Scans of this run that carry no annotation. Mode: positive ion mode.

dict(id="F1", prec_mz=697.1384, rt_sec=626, Mz=[697.1376, 117.0908, 447.2930, 621.4169, 389.2509, 175.1318, 453.2919, 679.4595, 419.2614, 409.2664, 482.3152, 505.3326, 395.2483, 563.3765, 438.2861, 467.3070, 424.2705, 496.3263], y=[100, 2, 1, 1, 1, 1, 1, 1, 1, 1, 1, 1, 1, 1, 1, 1, 1, 1])

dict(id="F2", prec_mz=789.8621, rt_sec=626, Mz=[789.8622, 787.5277, 787.2770, 117.0910, 99.0800, 447.2901, 505.3262, 621.4152, 197.0781, 787.0263, 679.4575, 175.1303, 123.0419, 115.0752, 157.1211, 563.3721, 787.7761, 137.0568], y=[100, 1, 1, 1, 1, 1, 1, 1, 1, 1, 1, 1, 1, 1, 1, 1, 1, 1])

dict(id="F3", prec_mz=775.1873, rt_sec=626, Mz=[775.1865, 772.7632, 773.0152, 772.5150, 117.0902, 773.2668, 99.0805, 175.1320, 726.1499, 123.0407, 726.4852, 773.5219, 181.0840, 483.3082, 197.0788, 233.1750, 468.2940, 773.4022], y=[100, 3, 3, 2, 2, 1, 1, 1, 1, 1, 1, 1, 1, 1, 1, 1, 1, 1])

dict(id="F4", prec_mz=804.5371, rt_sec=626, Mz=[804.5377, 117.0908, 802.8814, 175.1334, 802.5496, 505.3334, 621.4140, 737.5008, 447.2923, 389.2494, 795.5435, 157.1223, 563.3767, 233.1752, 679.4652, 137.0572, 99.0809, 774.8488], y=[100, 2, 2, 2, 2, 1, 1, 1, 1, 1, 1, 1, 1, 1, 1, 1, 1, 1])

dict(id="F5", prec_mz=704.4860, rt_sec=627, Mz=[702.9705, 447.2926, 389.2484, 700.9616, 117.0906, 123.0414, 446.2834, 475.3055, 648.4369, 409.2670, 417.2634, 504.3247, 388.2425, 438.2887, 648.1064, 701.2108, 505.3318, 137.0557], y=[100, 60, 57, 52, 51, 51, 50, 49, 49, 48, 46, 46, 41, 41, 41, 40, 40, 39])

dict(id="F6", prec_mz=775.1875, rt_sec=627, Mz=[775.1879, 772.7649, 773.0150, 772.5154, 773.2640, 157.1211, 117.0908, 773.5162, 175.1319, 123.0407, 99.0811, 505.3334, 519.3323, 389.2470, 453.2931, 773.3903, 679.4610, 133.0854], y=[100, 2, 2, 2, 1, 1, 1, 1, 1, 1, 1, 1, 1, 1, 1, 1, 1, 1])

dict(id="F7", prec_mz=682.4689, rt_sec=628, Mz=[682.4639, 680.9583, 678.9476, 679.1964, 679.4512, 447.2955, 123.0412, 563.3775, 117.0914, 197.0777, 175.1327, 680.4542, 505.3371, 678.6932, 137.0573, 195.0991, 402.2597, 496.3298], y=[100, 19, 8, 7, 6, 2, 2, 2, 2, 2, 2, 2, 2, 2, 2, 2, 1, 1])

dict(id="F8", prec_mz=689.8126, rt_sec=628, Mz=[424.2733, 438.2874, 409.2662, 453.2928, 117.0903, 395.2515, 482.3150, 511.3348, 380.2461, 477.3058, 361.2198, 447.2939, 482.8166, 505.3310, 467.3090, 419.2597, 540.3541, 679.4606], y=[100, 92, 86, 83, 83, 82, 78, 75, 73, 72, 68, 67, 63, 62, 61, 59, 50, 49])

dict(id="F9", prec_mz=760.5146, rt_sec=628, Mz=[760.5127, 758.9924, 117.0910, 711.8165, 99.0798, 175.1328, 123.0412, 255.1209, 409.2637, 461.2913, 446.2845, 115.0752, 157.1226, 712.1455, 181.0827, 453.2918, 197.0776, 519.3367], y=[100, 2, 1, 1, 1, 1, 1, 1, 1, 1, 1, 1, 1, 1, 1, 1, 1, 1])

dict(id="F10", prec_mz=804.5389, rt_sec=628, Mz=[804.5385, 802.8846, 117.0907, 802.5524, 745.8397, 760.5114, 802.2162, 115.0754, 760.1757, 505.3280, 157.1231, 108.0856, 563.3755, 737.5016, 621.4158, 389.2482, 679.4578, 175.1320], y=[100, 3, 3, 3, 2, 2, 2, 2, 2, 2, 2, 2, 2, 2, 2, 2, 1, 1])

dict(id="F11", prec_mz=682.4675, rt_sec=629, Mz=[682.4649, 680.9603, 678.9456, 679.4503, 679.1973, 117.0917, 447.2931, 505.3355, 460.3000, 175.1334, 389.2523, 123.0412, 438.2900, 621.4172, 563.3804, 402.2593, 233.1762, 489.3216], y=[100, 11, 5, 3, 2, 2, 2, 1, 1, 1, 1, 1, 1, 1, 1, 1, 1, 1])

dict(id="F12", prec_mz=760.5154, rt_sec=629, Mz=[760.5142, 117.0923, 758.9965, 175.1326, 99.0807, 157.1217, 679.4625, 123.0406, 438.2890, 737.5019, 447.2968, 432.2712, 505.3373, 621.4177, 519.3356, 403.2520, 439.2801, 255.1215], y=[100, 1, 1, 1, 1, 1, 1, 1, 1, 1, 1, 1, 1, 1, 1, 1, 1, 1])

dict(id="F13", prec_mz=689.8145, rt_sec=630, Mz=[447.2934, 380.2469, 438.2868, 117.0911, 329.1585, 453.2934, 424.2729, 409.2695, 431.2803, 482.3147, 511.3365, 540.3558, 395.2534, 687.5898, 389.2536, 255.1217, 467.3088, 361.2200], y=[100, 84, 81, 80, 78, 76, 74, 73, 71, 68, 68, 67, 64, 63, 62, 60, 60, 58])

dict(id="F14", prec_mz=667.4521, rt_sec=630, Mz=[667.4533, 438.2880, 447.2937, 117.0920, 389.2513, 123.0410, 175.1327, 467.3138, 409.2689, 505.3358, 380.2468, 563.3795, 313.1988, 621.4141, 525.3564, 115.0746, 237.1104, 137.0585], y=[100, 3, 3, 3, 2, 2, 2, 2, 2, 2, 2, 2, 1, 1, 1, 1, 1, 1])

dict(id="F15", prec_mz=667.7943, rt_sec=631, Mz=[667.7915, 467.3095, 409.2667, 621.4199, 117.0915, 438.2903, 505.3376, 447.2923, 389.2508, 563.3815, 123.0410, 175.1324, 496.3360, 525.3558, 380.2463, 197.0783, 181.0839, 233.1754], y=[100, 3, 2, 2, 2, 2, 2, 2, 2, 2, 1, 1, 1, 1, 1, 1, 1, 1])

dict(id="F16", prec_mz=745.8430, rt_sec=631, Mz=[745.8417, 117.0913, 175.1342, 447.2958, 123.0422, 438.2912, 99.0810, 389.2529, 467.3127, 409.2672, 505.3372, 737.5070, 497.3257, 468.2992, 697.1423, 410.2601, 696.8134, 679.4603], y=[100, 1, 1, 1, 1, 1, 1, 1, 1, 1, 1, 1, 1, 1, 1, 1, 1, 1])

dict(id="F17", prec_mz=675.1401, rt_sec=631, Mz=[409.2689, 438.2903, 447.2951, 402.2607, 460.3061, 467.3126, 117.0913, 431.2811, 389.2546, 433.2794, 496.3325, 373.2385, 505.3390, 123.0428, 380.2485, 489.3262, 547.3622, 518.3458], y=[100, 97, 89, 88, 78, 77, 71, 70, 66, 64, 63, 62, 59, 59, 57, 56, 53, 53])

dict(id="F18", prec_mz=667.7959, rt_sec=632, Mz=[667.7949, 447.2988, 389.2537, 438.2916, 117.0918, 467.3112, 563.3826, 621.4246, 505.3398, 175.1333, 380.2496, 496.3328, 409.2711, 123.0425, 525.3546, 467.8157, 99.0812, 313.1983], y=[100, 2, 2, 2, 2, 2, 1, 1, 1, 1, 1, 1, 1, 1, 1, 1, 1, 1])

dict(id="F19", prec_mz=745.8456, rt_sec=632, Mz=[745.8438, 117.0916, 175.1338, 468.3040, 409.2706, 496.3318, 526.3455, 447.2973, 439.2820, 679.4660, 505.3410, 438.2890, 497.3242, 197.0801, 621.4229, 99.0815, 737.5151, 467.3114], y=[100, 1, 1, 1, 1, 1, 1, 1, 1, 1, 1, 1, 1, 1, 1, 1, 1, 1])

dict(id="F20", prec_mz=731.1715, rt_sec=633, Mz=[731.1688, 728.7447, 728.9968, 728.4951, 729.2489, 729.4983, 117.0925, 682.4742, 175.1360, 682.8033, 123.0425, 682.1347, 255.1233, 727.6296, 621.4245, 505.3384, 389.2519, 417.2665], y=[100, 14, 12, 10, 7, 4, 2, 1, 1, 1, 1, 1, 1, 1, 1, 1, 1, 1])

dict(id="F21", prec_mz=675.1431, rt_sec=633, Mz=[409.2699, 447.2980, 431.2839, 117.0914, 433.2837, 402.2595, 389.2553, 438.2925, 467.3134, 123.0428, 547.3693, 460.3053, 489.3257, 518.3518, 373.2412, 496.3333, 329.1581, 380.2475], y=[100, 97, 89, 74, 73, 72, 68, 68, 64, 57, 56, 55, 50, 50, 47, 47, 47, 46])

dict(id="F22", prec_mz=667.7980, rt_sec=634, Mz=[667.7971, 447.2996, 505.3419, 409.2729, 389.2567, 467.3159, 438.2957, 496.3374, 621.4265, 563.3852, 525.3586, 117.0922, 380.2502, 438.7970, 467.8172, 496.8369, 409.7745, 175.1356], y=[100, 2, 2, 2, 2, 1, 1, 1, 1, 1, 1, 1, 1, 1, 1, 1, 1, 1])

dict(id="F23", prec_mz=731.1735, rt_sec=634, Mz=[731.1711, 728.7500, 728.9994, 728.4972, 729.2488, 729.5020, 117.0924, 682.4738, 447.2962, 175.1354, 475.3108, 389.2560, 123.0448, 157.1240, 533.3519, 417.2683, 505.3394, 409.2710], y=[100, 9, 9, 6, 5, 3, 1, 1, 1, 1, 1, 1, 1, 1, 1, 1, 1, 1])

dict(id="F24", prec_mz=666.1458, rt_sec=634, Mz=[447.2990, 389.2559, 438.2954, 409.2720, 467.3152, 621.4285, 505.3427, 496.3345, 563.3844, 175.1356, 380.2502, 117.0921, 525.3574, 496.8397, 467.8155, 438.7954, 313.2031, 371.2436], y=[100, 73, 72, 71, 61, 60, 55, 55, 53, 44, 39, 37, 35, 34, 33, 33, 31, 28])

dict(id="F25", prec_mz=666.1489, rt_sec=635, Mz=[447.3022, 438.2963, 409.2721, 467.3173, 389.2570, 505.3426, 621.4294, 496.3391, 380.2523, 563.3850, 117.0934, 438.7983, 175.1354, 525.3591, 496.8423, 371.2481, 554.3796, 351.2304], y=[100, 71, 70, 69, 65, 61, 60, 59, 53, 53, 42, 41, 41, 36, 34, 33, 33, 32])

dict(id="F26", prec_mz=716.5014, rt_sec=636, Mz=[716.4987, 714.9812, 667.8016, 175.1361, 389.2583, 117.0930, 668.1360, 447.3009, 409.2694, 482.3231, 157.1228, 329.1623, 123.0437, 505.3417, 197.0814, 668.4637, 395.2557, 424.2798], y=[100, 8, 2, 2, 2, 2, 2, 1, 1, 1, 1, 1, 1, 1, 1, 1, 1, 1])

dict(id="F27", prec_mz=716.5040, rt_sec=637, Mz=[716.5027, 714.9825, 667.8037, 447.3003, 424.2852, 117.0936, 679.4770, 389.2605, 668.1370, 409.2763, 482.3226, 453.3019, 395.2586, 563.3878, 123.0440, 621.4324, 438.2971, 419.2700], y=[100, 4, 1, 1, 1, 1, 1, 1, 1, 1, 1, 1, 1, 1, 1, 1, 1, 1])

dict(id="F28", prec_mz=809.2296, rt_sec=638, Mz=[809.2286, 117.0938, 679.4750, 447.2990, 175.1378, 563.3844, 115.0775, 186.1284, 534.3522, 438.2966, 157.1246, 621.4279, 233.1782, 737.5188, 795.5668, 496.3436, 760.5240, 99.0828], y=[100, 2, 1, 1, 1, 1, 1, 1, 1, 1, 1, 1, 1, 1, 1, 1, 1, 1])

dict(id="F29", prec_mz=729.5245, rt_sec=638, Mz=[726.4957, 726.1697, 725.8375, 117.0947, 447.3025, 725.9911, 726.2397, 621.4301, 475.3153, 563.3853, 467.3184, 438.2993, 446.2983, 726.7484, 562.3798, 417.2737, 496.3395, 505.3437], y=[100, 73, 61, 43, 38, 34, 34, 32, 32, 31, 31, 30, 29, 29, 28, 28, 28, 27])

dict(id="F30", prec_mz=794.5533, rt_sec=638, Mz=[794.5530, 745.8537, 746.1847, 175.1361, 745.5187, 197.0825, 417.2730, 117.0935, 99.0826, 497.3321, 123.0444, 746.5187, 381.2466, 526.3514, 157.1259, 195.1028, 424.2801, 115.0788], y=[100, 2, 1, 1, 1, 1, 1, 1, 1, 1, 1, 1, 1, 1, 1, 1, 1, 1])

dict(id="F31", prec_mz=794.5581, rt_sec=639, Mz=[794.5582, 99.0830, 745.8616, 137.0597, 175.1385, 746.1882, 745.5242, 117.0932, 157.1271, 133.0897, 197.0829, 395.2612, 329.1666], y=[100, 1, 1, 1, 1, 1, 1, 1, 1, 1, 1, 1, 1])

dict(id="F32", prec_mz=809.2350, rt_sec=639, Mz=[809.2339, 117.0946, 175.1375, 447.2987, 737.5223, 679.4725, 505.3443, 157.1259, 621.4296, 795.5724, 467.3206, 389.2532, 563.3898, 137.0607, 496.3404, 233.1817, 438.3004, 115.0785], y=[100, 2, 1, 1, 1, 1, 1, 1, 1, 1, 1, 1, 1, 1, 1, 1, 1, 1])

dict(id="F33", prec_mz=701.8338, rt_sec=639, Mz=[701.8309, 117.0952, 123.0450, 699.6099, 137.0613, 197.0841, 175.1367, 255.1289, 233.1806, 389.2593, 329.1660, 431.2939, 438.2993, 211.1004, 181.0881, 402.2736, 679.4777, 447.3085], y=[100, 3, 3, 3, 2, 2, 2, 2, 2, 2, 2, 2, 2, 2, 2, 1, 1, 1])

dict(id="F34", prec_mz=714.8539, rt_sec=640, Mz=[117.0945, 447.3064, 424.2833, 395.2627, 667.8068, 679.4807, 482.3266, 438.2984, 711.4924, 511.3481, 709.4905, 505.3484, 123.0448, 389.2637, 409.2777, 380.2572, 496.3415, 621.4391], y=[100, 95, 88, 81, 80, 77, 72, 71, 68, 65, 65, 64, 61, 59, 57, 56, 56, 54])

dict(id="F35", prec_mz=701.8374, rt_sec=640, Mz=[701.8353, 117.0950, 447.3107, 329.1700, 123.0462, 431.2956, 181.0897, 389.2642, 175.1391, 433.2889, 255.1301, 402.2731, 505.3503, 137.0610, 496.3503, 563.3934, 460.3160, 489.3341], y=[100, 2, 2, 1, 1, 1, 1, 1, 1, 1, 1, 1, 1, 1, 1, 1, 1, 1])

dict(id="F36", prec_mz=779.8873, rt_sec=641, Mz=[779.8869, 776.5465, 776.2958, 776.7984, 777.0501, 776.0436, 731.1846, 730.8517, 117.0955, 133.0901, 175.1395, 777.2966, 731.5249, 123.0468, 157.1264, 403.2066, 137.0640, 181.0894], y=[100, 5, 3, 2, 2, 1, 1, 1, 1, 1, 1, 1, 1, 1, 1, 1, 1, 1])

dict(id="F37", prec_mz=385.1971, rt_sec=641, Mz=[255.1285, 123.0455, 183.0694, 181.0893, 179.1109, 197.0842, 121.0653, 253.1134, 237.1163, 137.0610, 179.0722, 235.1405, 195.1053, 223.1036, 209.0856, 383.2104, 163.0769, 165.0558], y=[100, 67, 52, 43, 30, 28, 26, 23, 23, 20, 18, 18, 17, 16, 15, 14, 13, 13])

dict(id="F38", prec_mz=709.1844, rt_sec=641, Mz=[706.7500, 707.0005, 706.4980, 707.2518, 707.5012, 482.3301, 424.2867, 453.3077, 467.3246, 409.2802, 123.0460, 438.3012, 395.2637, 117.0957, 511.3557, 447.3096, 460.3152, 380.2596], y=[100, 88, 70, 44, 31, 19, 18, 18, 13, 13, 13, 13, 12, 11, 11, 11, 11, 11])

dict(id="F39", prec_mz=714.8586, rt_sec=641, Mz=[447.3086, 123.0454, 482.3294, 424.2837, 453.3086, 117.0945, 175.1370, 409.2806, 679.4810, 621.4418, 197.0844, 711.5026, 505.3494, 460.3166, 438.3020, 563.3956, 467.3280, 511.3517], y=[100, 97, 93, 78, 76, 75, 74, 73, 71, 70, 68, 68, 68, 67, 65, 62, 61, 60])

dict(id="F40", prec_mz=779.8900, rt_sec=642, Mz=[779.8901, 776.5511, 776.2977, 776.8007, 776.0464, 777.0511, 117.0954, 447.3105, 490.3330, 175.1401, 461.3097, 496.3444, 621.4437, 123.0457, 115.0791], y=[100, 3, 2, 2, 1, 1, 1, 1, 1, 1, 1, 1, 1, 1, 1])

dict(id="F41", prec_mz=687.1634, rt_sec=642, Mz=[687.1615, 117.0954, 447.3109, 496.3494, 329.1705, 467.3271, 195.1060, 505.3508, 438.3041, 563.4001, 255.1287, 685.4779, 197.0858, 409.2845, 679.4839, 685.5995, 389.2683, 175.1395], y=[100, 2, 2, 2, 2, 2, 2, 2, 2, 2, 2, 2, 2, 2, 2, 2, 2, 2])

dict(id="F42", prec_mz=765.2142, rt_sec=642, Mz=[765.2137, 762.7778, 763.0253, 763.2801, 762.5266, 117.0955, 763.5338, 716.8463, 716.5165, 761.5399, 716.1805, 175.1380, 424.2900, 762.0399, 123.0465, 468.3146, 761.7914, 439.2910], y=[100, 5, 3, 3, 3, 2, 2, 2, 1, 1, 1, 1, 1, 1, 1, 1, 1, 1])

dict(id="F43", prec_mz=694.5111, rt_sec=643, Mz=[692.9807, 409.2822, 438.3044, 402.2744, 123.0462, 433.2932, 460.3175, 467.3259, 431.2960, 489.3394, 496.3500, 389.2672, 375.2496, 117.0962, 447.3087, 373.2519, 554.3939, 547.3823], y=[100, 39, 38, 35, 30, 30, 30, 30, 30, 27, 25, 25, 24, 24, 23, 22, 22, 22])

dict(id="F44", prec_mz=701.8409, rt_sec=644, Mz=[701.8400, 431.2984, 438.3048, 460.3223, 447.3120, 389.2668, 409.2826, 679.4900, 489.3423, 467.3282, 505.3609, 117.0969, 496.3475, 460.8184, 621.4440, 402.2766, 563.3997, 433.2974], y=[100, 1, 1, 1, 1, 1, 1, 1, 1, 1, 1, 1, 1, 1, 1, 1, 1, 1])

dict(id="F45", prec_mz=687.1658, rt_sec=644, Mz=[687.1643, 389.2673, 447.3116, 409.2855, 117.0961, 438.3042, 380.2628, 621.4448, 467.3279, 679.4879, 496.3500, 505.3595, 563.3998, 175.1393, 685.6008, 438.8075, 525.3693, 685.4704], y=[100, 2, 2, 2, 1, 1, 1, 1, 1, 1, 1, 1, 1, 1, 1, 1, 1, 1])

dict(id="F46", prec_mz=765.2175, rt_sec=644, Mz=[765.2166, 762.7785, 763.0313, 762.5323, 763.2809, 763.5327, 117.0952, 716.5209, 497.3416, 467.3229, 439.2967, 175.1402, 526.3630, 762.0396, 389.2663, 438.3079, 468.3172, 409.2812], y=[100, 2, 2, 1, 1, 1, 1, 1, 1, 1, 1, 1, 1, 1, 1, 1, 1, 1])

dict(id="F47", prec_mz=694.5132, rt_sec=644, Mz=[692.9823, 438.3076, 489.3432, 460.3214, 467.3284, 431.2983, 409.2812, 117.0956, 692.4889, 380.2616, 375.2514, 389.2682, 402.2751, 525.3704, 447.3115, 518.3615, 496.3521, 373.2528], y=[100, 65, 60, 56, 55, 50, 45, 44, 43, 41, 38, 38, 37, 36, 35, 35, 34, 31])

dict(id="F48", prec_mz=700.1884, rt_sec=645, Mz=[438.3049, 489.3415, 505.3560, 696.4927, 696.7415, 679.4886, 697.6696, 460.3175, 496.3470, 123.0468, 447.3140, 409.2834, 431.2958, 467.3288, 518.3687, 117.0947, 621.4464, 563.4014], y=[100, 98, 98, 85, 85, 84, 83, 83, 82, 81, 80, 80, 78, 74, 74, 74, 72, 69])

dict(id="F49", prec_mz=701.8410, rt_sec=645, Mz=[701.8405, 431.2975, 438.3070, 409.2838, 117.0957, 679.4921, 496.3534, 447.3125, 467.3277, 525.3717, 460.3202, 518.3647, 505.3542, 380.2625, 489.3430, 375.2499, 389.2659, 563.3998], y=[100, 1, 1, 1, 1, 1, 1, 1, 1, 1, 1, 1, 1, 1, 1, 1, 1, 1])

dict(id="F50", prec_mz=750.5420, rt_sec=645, Mz=[750.5407, 701.8414, 702.1718, 447.3098, 701.5049, 123.0454, 446.3039, 175.1394, 137.0626, 117.0958, 505.3530, 679.4917, 115.0795, 389.2697, 99.0842, 197.0881, 563.3965, 255.1299], y=[100, 2, 1, 1, 1, 1, 1, 1, 1, 1, 1, 1, 1, 1, 1, 1, 1, 1])

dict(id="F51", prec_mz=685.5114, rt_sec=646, Mz=[682.4803, 682.2271, 682.7293, 467.3270, 447.3128, 409.2838, 505.3564, 681.9789, 438.3063, 679.4899, 389.2686, 563.4016, 621.4438, 380.2615, 525.3745, 117.0960, 496.3495, 467.8313], y=[100, 68, 54, 53, 53, 48, 46, 44, 43, 38, 36, 35, 35, 33, 31, 30, 27, 27])

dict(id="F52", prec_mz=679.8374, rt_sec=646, Mz=[438.3054, 409.2842, 467.3281, 496.3504, 380.2605, 447.3115, 389.2657, 467.8308, 505.3568, 525.3708, 438.8071, 117.0958, 409.7872, 351.2383, 554.3956, 175.1402, 621.4448, 496.8521], y=[100, 87, 71, 70, 69, 67, 61, 45, 45, 40, 40, 39, 38, 38, 38, 35, 33, 32])

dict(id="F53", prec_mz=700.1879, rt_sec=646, Mz=[696.7390, 696.9896, 697.2410, 489.3433, 431.2944, 117.0965, 696.4957, 698.6849, 447.3098, 409.2849, 697.6760, 621.4440, 697.4927, 467.3290, 679.4882, 389.2683, 402.2786, 137.0631], y=[100, 59, 53, 44, 42, 41, 40, 36, 36, 34, 34, 33, 30, 30, 30, 29, 29, 29])

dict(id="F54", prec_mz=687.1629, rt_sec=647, Mz=[687.1625, 438.3035, 447.3113, 409.2821, 496.3493, 679.4900, 467.3266, 389.2674, 621.4437, 380.2608, 563.3984, 505.3543, 117.0956, 684.9908, 685.4792, 525.3718, 496.8516, 409.7838], y=[100, 1, 1, 1, 1, 1, 1, 1, 1, 1, 1, 1, 1, 1, 1, 1, 1, 1])

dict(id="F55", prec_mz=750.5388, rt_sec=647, Mz=[750.5383, 702.1716, 117.0951, 701.8392, 447.3104, 701.5052, 475.3247, 504.3456, 446.3039, 505.3536, 533.3658, 496.3476, 737.5342, 389.2697, 467.3258, 123.0469, 255.1304, 679.4861], y=[100, 1, 1, 1, 1, 1, 1, 1, 1, 1, 1, 1, 1, 1, 1, 1, 1, 1])

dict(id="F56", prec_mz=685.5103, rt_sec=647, Mz=[682.2251, 682.4761, 447.3103, 467.3277, 438.3034, 409.2827, 679.4854, 389.2654, 621.4442, 496.3488, 682.7280, 505.3540, 438.8069, 681.9761, 380.2593, 563.3990, 175.1398, 117.0950], y=[100, 95, 89, 83, 80, 80, 76, 75, 68, 68, 65, 62, 61, 58, 56, 51, 45, 44])

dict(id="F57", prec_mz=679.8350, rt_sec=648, Mz=[409.2819, 438.3038, 467.3277, 447.3112, 496.3512, 389.2675, 380.2598, 525.3701, 438.8069, 117.0953, 409.7849, 554.3941, 505.3547, 621.4428, 496.8505, 467.8302, 525.8718, 563.3975], y=[100, 99, 98, 82, 75, 74, 73, 57, 51, 45, 44, 41, 41, 40, 39, 38, 36, 35])

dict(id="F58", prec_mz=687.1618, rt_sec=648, Mz=[687.1611, 447.3092, 438.3034, 409.2831, 467.3266, 679.4876, 621.4436, 684.7354, 684.9880, 505.3536, 685.4781, 389.2653, 380.2619, 563.3988, 684.4907, 496.3478, 438.8051, 467.8270], y=[100, 1, 1, 1, 1, 1, 1, 1, 1, 1, 1, 1, 1, 1, 1, 1, 1, 1])

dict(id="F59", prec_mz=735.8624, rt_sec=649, Mz=[735.8608, 687.4965, 687.1641, 686.8251, 687.8294, 438.3018, 482.3315, 511.3566, 123.0457, 175.1394, 732.2713, 447.3113, 593.4092, 467.3237, 424.2870, 117.0946, 453.3083, 679.4845], y=[100, 3, 3, 2, 1, 1, 1, 1, 1, 1, 1, 1, 1, 1, 1, 1, 1, 1])

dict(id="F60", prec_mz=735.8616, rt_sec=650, Mz=[735.8610, 687.4923, 687.1574, 686.8280, 117.0958, 409.2817, 687.8303, 453.3078, 424.2885, 395.2641, 447.3109, 679.4830, 438.3025, 496.3483, 505.3565, 482.3312, 157.1270, 709.4968], y=[100, 2, 1, 1, 1, 1, 1, 1, 1, 1, 1, 1, 1, 1, 1, 1, 1, 1])

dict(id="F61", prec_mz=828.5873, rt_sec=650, Mz=[828.5888, 563.3892, 117.0948, 447.3026, 779.8865, 496.3445, 389.2538, 123.0464, 825.5939, 99.0842, 181.0894, 438.3067, 175.1391, 780.2271, 233.1815, 115.0809, 197.0825, 133.0896], y=[100, 1, 1, 1, 1, 1, 1, 1, 1, 1, 1, 1, 1, 1, 1, 1, 1, 1])

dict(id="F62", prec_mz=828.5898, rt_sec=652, Mz=[828.5886, 123.0469, 117.0959, 563.3890, 197.0858, 157.1277, 389.2674, 505.3491, 438.3036, 679.4851, 447.3013, 467.3214, 621.4337, 87.0475, 181.0888, 737.5278, 115.0791, 186.1295], y=[100, 1, 1, 1, 1, 1, 1, 1, 1, 1, 1, 1, 1, 1, 1, 1, 1, 1])

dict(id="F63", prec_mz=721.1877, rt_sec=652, Mz=[721.1839, 718.0085, 717.7587, 718.7504, 718.5026, 719.0008, 718.2589, 719.2515, 717.5085, 719.5000, 175.1388, 329.1705, 117.0952, 197.0857, 123.0447, 403.2092, 389.2652, 467.3256], y=[100, 16, 12, 12, 11, 11, 9, 8, 6, 3, 2, 2, 1, 1, 1, 1, 1, 1])

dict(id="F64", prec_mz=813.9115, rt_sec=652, Mz=[813.9122, 765.2099, 117.0939, 765.5488, 197.0861, 810.5621, 438.3039, 123.0458, 810.8200, 810.3107, 776.5423, 795.5698, 115.0789, 810.0693, 467.3263, 737.5198, 175.1397, 211.1012], y=[100, 1, 1, 1, 1, 1, 1, 1, 1, 1, 1, 1, 1, 1, 1, 1, 1, 1])

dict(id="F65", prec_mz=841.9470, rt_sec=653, Mz=[841.9450, 467.3244, 438.3064, 496.3484, 525.3688, 583.4104, 409.2813, 799.2379, 554.3902, 795.5770, 447.3092, 612.4315, 679.4902, 641.4581, 496.8504, 505.3529, 117.0956, 157.1259], y=[100, 3, 3, 3, 3, 2, 2, 2, 2, 2, 1, 1, 1, 1, 1, 1, 1, 1])

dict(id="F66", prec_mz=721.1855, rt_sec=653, Mz=[721.1830, 718.7495, 717.7573, 718.0093, 718.4996, 718.9990, 718.2609, 719.2488, 717.5068, 719.4970, 117.0942, 123.0455, 389.2635, 679.4803, 447.3081, 460.3188, 197.0850, 489.3338], y=[100, 7, 7, 7, 6, 6, 5, 3, 3, 2, 2, 1, 1, 1, 1, 1, 1, 1])

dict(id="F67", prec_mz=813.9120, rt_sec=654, Mz=[813.9119, 123.0457, 117.0951, 197.0858, 137.0625, 541.3609, 810.8098, 175.1387, 483.3189, 811.5731, 810.5626, 209.0855, 737.5304], y=[100, 1, 1, 1, 1, 1, 1, 1, 1, 1, 1, 1, 1])

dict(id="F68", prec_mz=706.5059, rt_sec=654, Mz=[706.5059, 687.1597, 686.8292, 123.0456, 329.1677, 197.0837, 137.0619, 447.3103, 255.1290, 209.0839, 496.3486, 687.4995, 175.1379, 403.2068, 237.1167, 505.3513, 438.3036, 525.3691], y=[100, 3, 3, 3, 2, 2, 2, 2, 2, 2, 2, 2, 1, 1, 1, 1, 1, 1])

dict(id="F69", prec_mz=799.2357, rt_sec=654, Mz=[799.2350, 750.5366, 750.2075, 490.3273, 237.1167, 795.5770, 750.8660, 796.5781, 797.5581, 181.0932, 175.1387, 99.0840, 679.4902, 137.0613, 461.3068, 621.4435, 409.2760, 157.1284], y=[100, 1, 1, 1, 1, 1, 1, 1, 1, 1, 1, 1, 1, 1, 1, 1, 1, 1])

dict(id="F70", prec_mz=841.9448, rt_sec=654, Mz=[841.9438, 438.3028, 496.3488, 525.3697, 799.2373, 554.3896, 467.3244, 795.5694, 409.2802, 798.9049, 583.4100, 438.8066, 496.8495, 784.5613, 784.8918, 799.5737, 525.8702, 784.2173], y=[100, 3, 2, 2, 2, 2, 2, 2, 2, 2, 2, 2, 2, 2, 2, 2, 2, 1])

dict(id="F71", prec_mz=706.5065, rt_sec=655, Mz=[706.5060, 467.3233, 447.3095, 687.1631, 409.2812, 123.0462, 117.0943, 505.3546, 525.3700, 197.0848, 389.2637, 438.3015, 255.1296, 380.2605, 137.0594, 621.4383, 496.3497, 679.4816], y=[100, 2, 2, 2, 1, 1, 1, 1, 1, 1, 1, 1, 1, 1, 1, 1, 1, 1])

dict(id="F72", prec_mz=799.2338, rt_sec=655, Mz=[799.2343, 123.0455, 197.0861, 795.5598, 438.2997, 750.5378, 797.5499, 490.3283, 461.3125, 175.1393, 117.0955], y=[100, 1, 1, 1, 1, 1, 1, 1, 1, 1, 1])

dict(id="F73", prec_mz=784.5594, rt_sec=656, Mz=[784.5588, 735.8604, 735.5261, 736.1925, 197.0856, 123.0448, 781.5541, 117.0946, 137.0622, 175.1375, 736.5264, 424.2854, 295.1629, 583.4084, 765.5366, 496.3513, 253.1150, 209.0833], y=[100, 3, 2, 2, 1, 1, 1, 1, 1, 1, 1, 1, 1, 1, 1, 1, 1, 1])

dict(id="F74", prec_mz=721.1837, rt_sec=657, Mz=[721.1833, 717.7588, 718.0085, 718.7493, 718.9988, 718.5021, 718.2584, 717.5051, 719.2522, 679.4815, 409.2804, 447.3087, 489.3400, 496.3463, 431.2917, 467.3253, 433.2940, 402.2721], y=[100, 2, 2, 2, 2, 2, 2, 1, 1, 1, 1, 1, 1, 1, 1, 1, 1, 1])

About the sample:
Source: Mus musculus
Acquired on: maXis
Preparation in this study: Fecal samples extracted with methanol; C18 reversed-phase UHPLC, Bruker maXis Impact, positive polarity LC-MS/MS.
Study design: Fecal metabolomics of mice to study how APE1 protects the digestive tract from DNA damage initiated by bacterial infection. Mouse groups (wild type, heterozygous, and other genotypes) were sampled at several weeks.
Method: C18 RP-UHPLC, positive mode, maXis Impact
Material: feces
Extract: methanol
Title: SEED Mouse Fecal
Tags: mouse, fecal, SEED
